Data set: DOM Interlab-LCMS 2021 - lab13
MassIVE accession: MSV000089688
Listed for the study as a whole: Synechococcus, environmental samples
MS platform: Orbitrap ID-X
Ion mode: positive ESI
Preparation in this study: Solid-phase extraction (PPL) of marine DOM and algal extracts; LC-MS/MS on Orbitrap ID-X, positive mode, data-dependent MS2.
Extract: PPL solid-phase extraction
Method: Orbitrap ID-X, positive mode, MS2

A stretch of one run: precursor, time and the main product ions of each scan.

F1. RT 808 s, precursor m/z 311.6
67.1|204
69.1|426
81.2|354
83.2|251
93.2|216
95.2|283
107.2|274
109.2|244
121.2|290
135.2|83
135.3|345
153.3|644
161.3|139
173.5|286
233.5|169
261.5|318
279.5|999

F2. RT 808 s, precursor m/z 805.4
87.1|160
89.1|825
90.2|66
130.2|89
133.2|999
134.2|93
173.5|59
173.5|317
173.5|215
173.6|76
177.3|338
221.4|117
294.1|76
329.7|58
591.9|647
593.0|466
746.5|70
805.4|447

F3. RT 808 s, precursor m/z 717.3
87.1|101
89.1|999
90.2|53
131.2|79
133.2|889
134.2|57
173.5|93
173.5|132
177.3|259
221.4|82
283.5|51
503.8|633
504.8|230
717.3|402

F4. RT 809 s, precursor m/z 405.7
138.3|40
155.2|104
291.5|118
293.5|240
325.5|999
357.6|287
405.7|249

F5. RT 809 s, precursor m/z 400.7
69.1|244
81.2|112
83.2|169
95.2|161
97.2|144
109.2|131
121.2|109
123.2|225
155.3|206
173.5|95
305.6|268
333.6|528
351.6|162
369.7|207
382.6|108
383.7|105
400.6|186
400.7|999

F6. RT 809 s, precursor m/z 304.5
58.1|109
88.9|22
91.1|377
113.2|41
136.2|18
173.5|98
182.3|48
195.3|17
212.4|248
223.0|20
244.4|64
272.5|78
304.5|34
304.5|18
304.5|59
304.5|216
304.6|91
304.6|999

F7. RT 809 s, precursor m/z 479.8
83.2|73
89.1|98
95.2|64
109.2|90
121.2|81
133.2|68
146.8|59
163.2|64
170.2|114
173.5|75
243.4|95
244.4|77
245.5|80
283.5|68
431.7|145
434.8|78
479.8|546
479.8|999

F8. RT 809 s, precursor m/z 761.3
87.1|79
89.1|705
130.2|111
131.2|56
133.2|999
134.2|62
173.5|67
175.3|50
177.3|297
178.3|43
221.4|103
283.5|54
309.5|51
327.5|42
503.8|51
547.9|932
548.9|310
761.3|686

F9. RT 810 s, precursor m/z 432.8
83.2|171
97.2|228
107.2|123
111.2|164
125.2|437
153.2|111
157.2|130
163.3|166
173.5|112
185.3|214
189.3|385
203.3|999
251.3|187
259.4|332
273.5|155
291.5|110
323.6|104
401.7|271

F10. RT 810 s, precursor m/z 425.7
81.2|15
89.1|119
90.2|26
95.2|19
101.2|25
109.2|22
123.2|15
133.2|82
134.2|30
173.5|31
173.5|24
177.3|16
239.4|110
240.4|89
343.5|98
344.5|32
408.7|21
425.7|999

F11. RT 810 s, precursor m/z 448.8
95.2|49
109.2|45
139.2|110
279.5|106
281.5|999
282.5|142
311.6|90
431.8|41
448.8|75

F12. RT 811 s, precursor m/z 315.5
61.6|16
95.5|17
104.4|19
113.2|19
136.3|18
141.5|20
149.2|17
173.5|132
183.6|19
232.3|19
254.3|21
259.4|42
299.9|18
301.9|20
313.3|18
315.5|999
315.6|21

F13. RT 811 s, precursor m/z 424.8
71.2|141
87.1|91
89.1|839
90.2|94
95.2|98
101.2|194
107.2|96
133.2|653
134.2|126
173.5|224
177.3|135
195.3|98
239.4|765
240.4|622
343.5|999
344.5|233
408.7|165
409.7|188

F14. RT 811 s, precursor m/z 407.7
69.1|293
83.2|106
89.1|428
95.2|52
133.2|290
173.3|80
173.5|128
177.3|60
195.3|999
199.3|230
227.4|51
237.4|157
263.4|86
265.4|149
281.4|119
389.7|120
407.7|210
407.7|659

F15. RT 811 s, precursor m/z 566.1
89.1|51
95.2|55
173.5|203
188.2|62
204.2|134
281.6|318
282.6|999
283.6|166
299.6|267
300.6|52
309.6|346
310.6|916
311.6|239
327.7|311
328.7|68
485.8|56
565.9|296
566.1|543

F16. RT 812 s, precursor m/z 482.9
71.2|104
85.2|53
89.1|999
90.2|149
130.2|148
133.2|772
134.2|162
173.5|97
177.3|220
178.3|82
195.3|62
239.4|43
283.5|799
284.5|681
285.5|134
466.8|373
467.8|64

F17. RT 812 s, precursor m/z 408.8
89.1|456
107.2|44
133.2|263
151.2|60
173.5|45
177.3|66
195.3|999
196.3|68

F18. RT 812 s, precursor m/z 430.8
69.1|251
81.2|425
83.2|292
95.2|488
97.2|284
109.2|495
123.2|338
135.3|238
201.3|266
321.6|506
331.6|586
335.6|957
349.6|456
353.7|259
363.6|335
381.7|999
413.7|226
430.7|450

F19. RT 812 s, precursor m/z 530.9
81.2|180
95.2|252
109.2|462
135.3|141
149.3|214
155.3|471
173.3|779
173.5|454
187.3|999
195.3|295
203.3|148
227.4|341
277.5|647
278.5|156
309.5|610
310.6|189
530.8|84
530.9|125

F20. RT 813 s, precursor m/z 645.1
87.1|92
89.1|999
130.2|56
133.2|849
134.2|53
173.5|268
173.6|62
177.3|264
221.4|58
277.5|45
283.5|47
415.7|46
459.7|845
460.7|174
628.1|65
645.0|61
645.1|512

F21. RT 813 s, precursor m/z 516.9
81.2|253
95.2|409
109.2|254
141.2|217
155.3|335
159.3|199
173.3|346
173.5|218
187.3|209
188.2|194
204.2|219
251.4|676
277.5|338
283.5|999
284.5|199
309.5|270
435.7|195
516.8|292

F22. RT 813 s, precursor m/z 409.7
70.1|73
89.1|426
90.2|74
95.2|76
107.2|52
133.2|254
134.2|81
151.2|48
165.3|69
173.5|227
173.5|112
195.3|672
196.3|295
239.4|79
369.6|87
392.7|52
409.7|65
409.7|999

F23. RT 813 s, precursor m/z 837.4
109.2|159
146.8|175
146.9|146
146.9|142
149.1|145
173.5|283
222.1|167
245.2|161
252.6|163
271.5|167
313.6|999
314.6|418
337.6|470
338.6|289
387.4|183
576.1|590
577.1|408
583.8|452

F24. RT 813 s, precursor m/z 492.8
134.2|112
173.5|292
201.3|323
238.4|649
281.5|92
288.5|107
289.5|166
302.5|420
303.6|100
348.6|528
349.6|107
362.6|999
363.6|241
372.7|137
432.7|633
433.7|235
492.8|387
492.9|111

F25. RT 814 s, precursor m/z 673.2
87.1|93
89.1|999
90.2|181
109.2|64
133.2|866
134.2|354
135.2|98
173.5|61
173.5|100
173.5|441
177.3|193
178.3|96
342.6|61
459.7|139
460.7|393
461.7|584
462.7|76
586.1|72

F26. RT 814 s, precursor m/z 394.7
71.2|111
85.2|65
89.1|715
107.2|52
130.2|88
133.2|390
151.2|67
177.3|88
195.3|999
196.3|74
377.7|358
378.7|82

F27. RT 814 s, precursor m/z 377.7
69.1|42
71.2|216
73.1|45
85.2|141
89.1|999
107.2|69
117.2|61
130.2|44
133.2|394
151.2|116
173.5|82
177.3|81
179.3|86
195.3|549
196.3|47
377.6|51
377.7|89

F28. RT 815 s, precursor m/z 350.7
71.2|280
85.2|160
89.1|999
107.2|57
130.2|132
133.2|266
151.2|919
152.3|60
333.6|318
334.6|71

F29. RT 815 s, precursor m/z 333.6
71.2|306
85.2|189
89.1|999
107.2|59
130.2|62
133.2|194
151.2|433

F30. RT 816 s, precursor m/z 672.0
87.1|84
89.1|999
130.2|94
133.2|923
173.5|61
177.3|290
221.4|59
283.5|41
371.6|42
415.7|64
459.7|994
567.9|126
568.9|48
611.9|57
612.9|45
672.0|503

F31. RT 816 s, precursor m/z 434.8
71.2|64
81.2|83
83.2|57
89.1|124
121.2|62
133.2|66
139.2|68
143.2|97
149.2|52
173.5|263
229.4|63
239.4|127
243.4|999
244.4|108
273.4|233
285.5|91
434.7|86
434.8|57

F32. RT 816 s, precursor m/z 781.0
149.2|184
167.2|225
223.3|302
239.3|159
281.3|179
285.3|179
299.4|308
355.4|507
356.4|194
371.5|176
401.4|354
415.4|232
419.4|999
420.4|325
489.5|718
490.5|335
505.6|165
535.5|164

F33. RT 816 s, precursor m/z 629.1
87.1|45
89.1|907
130.2|104
133.2|989
134.2|50
177.3|309
221.4|57
327.5|48
371.6|48
415.7|999
416.7|193
629.1|495

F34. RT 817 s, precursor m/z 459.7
73.1|73
89.1|999
101.2|54
145.3|605
173.5|40
175.2|359
201.2|46
263.3|70
319.4|572
320.5|87
459.7|142
459.8|45

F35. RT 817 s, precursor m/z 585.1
89.1|999
90.2|171
130.2|105
133.2|849
134.2|223
173.5|46
177.3|245
178.3|105
221.4|47
327.5|41
371.6|680
372.6|797
373.6|155

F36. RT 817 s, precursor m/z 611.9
173.5|50
421.7|30
503.7|259
504.7|84
507.8|26
508.8|28
535.8|173
536.8|66
551.8|26
552.8|60
567.9|200
568.9|96
579.8|240
580.8|104
593.9|77
594.9|30
611.9|999
612.0|38

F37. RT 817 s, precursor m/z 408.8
73.1|41
89.1|478
133.2|270
151.2|55
177.3|57
195.3|999
196.3|78
363.7|53

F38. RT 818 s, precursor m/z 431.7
69.1|532
81.2|699
83.2|624
95.2|786
97.2|650
109.2|612
123.2|337
133.2|376
161.3|295
241.4|415
245.5|880
263.5|999
297.5|441
299.6|361
336.6|292
350.6|402
382.7|359
431.7|272

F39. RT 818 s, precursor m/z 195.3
73.7|60
80.1|54
89.1|999
114.1|58
119.2|49
126.1|51
133.2|282
148.7|63
151.2|71
169.2|52
173.5|106
173.5|349
173.6|66
195.3|63
195.3|266
195.3|72
195.4|61

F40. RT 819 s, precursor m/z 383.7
81.2|90
93.2|89
95.2|154
97.2|113
109.2|103
121.2|174
123.2|89
135.3|141
149.3|125
173.5|412
287.6|91
305.6|117
315.6|114
333.6|999
334.6|322
343.5|226
365.7|86
383.7|207

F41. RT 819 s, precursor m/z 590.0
85.1|12
92.6|11
107.2|13
109.2|16
119.2|13
123.2|19
133.2|18
135.3|15
139.2|12
147.3|12
173.5|89
174.0|11
424.2|12
439.4|12
561.3|11
590.0|137
590.0|999
590.1|16

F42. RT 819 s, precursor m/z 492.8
95.2|86
109.2|63
157.2|63
164.3|274
173.5|75
222.3|68
224.4|999
225.4|85
229.4|107
348.6|69
362.6|283
363.6|90
372.7|64
432.7|354
433.7|151
492.8|69
492.8|350
492.9|107

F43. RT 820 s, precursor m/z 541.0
89.1|596
130.2|69
133.2|634
134.2|47
177.3|169
283.5|50
327.5|999
328.5|222
541.0|157

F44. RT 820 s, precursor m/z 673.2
87.1|84
89.1|999
90.2|119
130.2|46
133.2|856
134.2|191
173.5|199
173.5|50
177.3|265
178.3|74
221.4|53
459.7|367
460.7|669
461.7|184
657.2|44

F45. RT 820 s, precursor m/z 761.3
87.1|66
89.1|783
130.2|68
131.2|85
133.2|999
146.8|54
173.5|43
175.3|41
177.3|316
221.4|69
283.5|56
309.5|46
503.8|42
547.9|837
548.9|291
761.3|825

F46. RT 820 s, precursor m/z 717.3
87.1|110
89.1|999
90.2|44
130.2|107
131.2|43
133.2|893
134.2|51
173.5|67
177.3|318
221.4|61
503.8|734
504.8|228
717.3|497

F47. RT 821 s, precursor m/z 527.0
89.1|808
133.2|762
134.2|57
173.5|59
177.3|173
239.4|54
283.5|64
327.5|999
328.5|210
509.9|52
527.0|145

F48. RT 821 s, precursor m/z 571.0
89.1|953
133.2|861
134.2|73
177.3|256
221.4|55
283.5|45
327.5|55
371.6|999
372.6|235
554.0|64
571.0|242

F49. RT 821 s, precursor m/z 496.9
89.1|503
130.2|65
133.2|450
177.3|142
195.3|41
283.5|999
284.5|148
496.9|62

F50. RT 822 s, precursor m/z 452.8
71.2|66
89.1|944
90.2|299
91.2|92
109.2|65
130.2|112
133.2|703
134.2|273
135.2|94
173.5|91
173.5|120
177.3|116
239.4|936
240.4|999
241.4|916
242.4|64
405.7|50
437.8|79

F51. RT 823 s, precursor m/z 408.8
89.1|425
130.2|45
133.2|263
151.2|55
177.3|47
195.3|999
196.3|72

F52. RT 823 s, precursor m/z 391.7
89.1|806
107.2|53
133.2|413
151.2|122
173.5|59
177.3|73
195.3|999
196.3|84

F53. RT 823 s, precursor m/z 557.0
89.1|945
133.2|851
173.5|165
177.3|264
223.3|269
224.3|132
225.3|174
287.3|130
355.4|141
356.4|181
357.4|408
358.4|234
371.6|999
372.5|147
372.6|257
373.5|267
374.5|258
557.0|281

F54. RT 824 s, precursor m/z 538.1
281.6|344
282.6|999
283.6|214
299.6|299
300.6|77
355.4|51
356.4|68
372.5|40
537.9|51
538.1|340

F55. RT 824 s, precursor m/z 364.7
89.1|573
130.2|72
133.2|105
151.2|999
152.3|54

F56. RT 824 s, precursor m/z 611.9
173.5|51
480.7|38
503.7|115
535.8|120
536.8|44
567.9|893
568.9|381
579.8|48
593.9|98
611.9|999

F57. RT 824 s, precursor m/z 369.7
72.9|6
88.0|7
91.0|6
137.1|7
146.8|7
146.9|14
146.9|7
173.5|14
292.1|6
324.6|56
369.6|83
369.7|999
369.8|42
369.8|301

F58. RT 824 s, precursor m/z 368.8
65.4|11
66.6|11
80.4|12
83.0|11
100.8|12
101.2|35
137.0|11
143.1|10
173.5|27
173.5|152
191.9|11
201.7|12
215.1|14
216.5|11
264.5|14
319.8|12
324.6|53
368.8|999

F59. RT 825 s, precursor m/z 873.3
135.9|86
149.8|88
159.4|87
169.9|107
173.5|999
206.8|104
256.5|99
258.9|107
317.3|135
329.4|106
331.8|104
349.5|122
355.4|345
356.4|371
380.0|104
411.2|114
439.3|122
535.0|139

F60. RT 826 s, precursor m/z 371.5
73.1|220
91.1|386
114.2|999
115.2|44
167.2|45
173.5|78
269.2|118
285.3|729
286.3|166
299.4|128
303.3|103
308.3|98
326.4|86
355.4|709
356.4|235
371.6|73
371.7|67

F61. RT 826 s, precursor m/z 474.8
69.1|14
81.2|27
83.2|15
89.1|35
95.2|26
109.2|36
123.2|18
125.2|16
171.3|21
173.5|57
189.3|31
196.3|176
197.3|24
273.5|15
307.6|30
433.7|26
474.8|999
474.8|72

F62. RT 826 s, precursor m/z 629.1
87.1|55
89.1|979
130.2|103
133.2|999
134.2|60
173.5|62
177.3|311
221.4|65
283.5|40
327.5|47
371.6|56
415.7|921
416.7|172
612.1|47
629.1|470

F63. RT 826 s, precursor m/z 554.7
73.1|156
91.1|129
114.2|53
173.5|55
223.3|658
224.3|122
225.3|183
281.3|119
285.3|337
286.3|70
297.4|61
299.4|289
300.4|69
355.4|999
356.4|451
371.5|701
372.5|355
373.5|48

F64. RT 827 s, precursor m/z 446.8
97.2|256
107.2|118
121.2|97
125.2|416
153.2|121
157.3|113
177.3|93
185.3|205
189.3|152
203.3|999
204.3|94
217.4|81
259.4|87
273.5|254
305.6|120
337.6|93
415.7|205
429.7|90

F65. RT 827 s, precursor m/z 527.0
89.1|999
90.2|125
109.2|142
130.2|135
133.2|490
134.2|115
145.3|388
177.3|115
200.2|82
243.3|106
275.5|106
293.5|109
307.5|319
325.6|83
327.5|385
328.5|342
329.5|99
510.9|48

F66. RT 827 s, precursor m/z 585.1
87.1|43
89.1|850
130.2|86
133.2|786
134.2|49
177.3|247
221.4|50
283.5|60
327.5|47
371.6|999
372.6|204
568.0|43
585.1|312

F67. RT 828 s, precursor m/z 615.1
87.1|43
89.1|999
130.2|53
133.2|823
134.2|44
173.5|122
177.3|278
221.4|54
327.5|40
371.6|50
415.7|882
416.7|178
615.1|421

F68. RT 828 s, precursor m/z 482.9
89.1|686
133.2|500
177.3|146
195.3|46
239.4|40
283.5|999
284.5|145
465.8|62
482.9|56

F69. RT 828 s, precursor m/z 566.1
173.5|41
173.5|81
281.6|325
282.6|999
283.6|152
299.6|330
300.6|69
309.6|254
310.6|907
311.6|221
327.7|263
328.7|83
565.9|175
566.1|632

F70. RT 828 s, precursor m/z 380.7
70.1|237
89.1|543
107.2|48
133.2|270
151.2|94
173.5|66
177.3|73
195.3|999
196.3|69
348.6|138
363.7|66

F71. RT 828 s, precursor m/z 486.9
81.2|115
89.1|113
95.2|140
97.2|108
109.2|205
119.2|149
123.2|106
127.2|119
133.2|118
137.2|117
155.3|116
161.3|123
173.5|999
201.3|451
387.7|190
419.7|184
437.8|105
486.8|145

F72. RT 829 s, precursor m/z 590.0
78.2|14
85.2|15
95.2|19
109.2|16
117.1|14
120.5|15
129.9|16
135.3|16
146.8|14
146.8|19
173.5|40
191.3|15
195.3|30
422.7|14
567.4|15
590.0|128
590.0|999
590.1|22

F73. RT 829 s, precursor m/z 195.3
59.3|49
65.1|47
77.2|45
89.1|999
130.2|133
133.2|273
140.6|42
151.2|69
154.3|88
172.8|48
173.5|615
195.3|48
195.3|196
195.3|56

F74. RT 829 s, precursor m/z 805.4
89.1|253
133.2|169
134.5|91
143.3|88
160.6|91
173.5|98
173.5|109
173.5|230
173.5|999
173.6|152
173.6|114
177.3|193
183.8|90
238.2|97
249.2|113
746.7|106
780.0|115
805.4|202
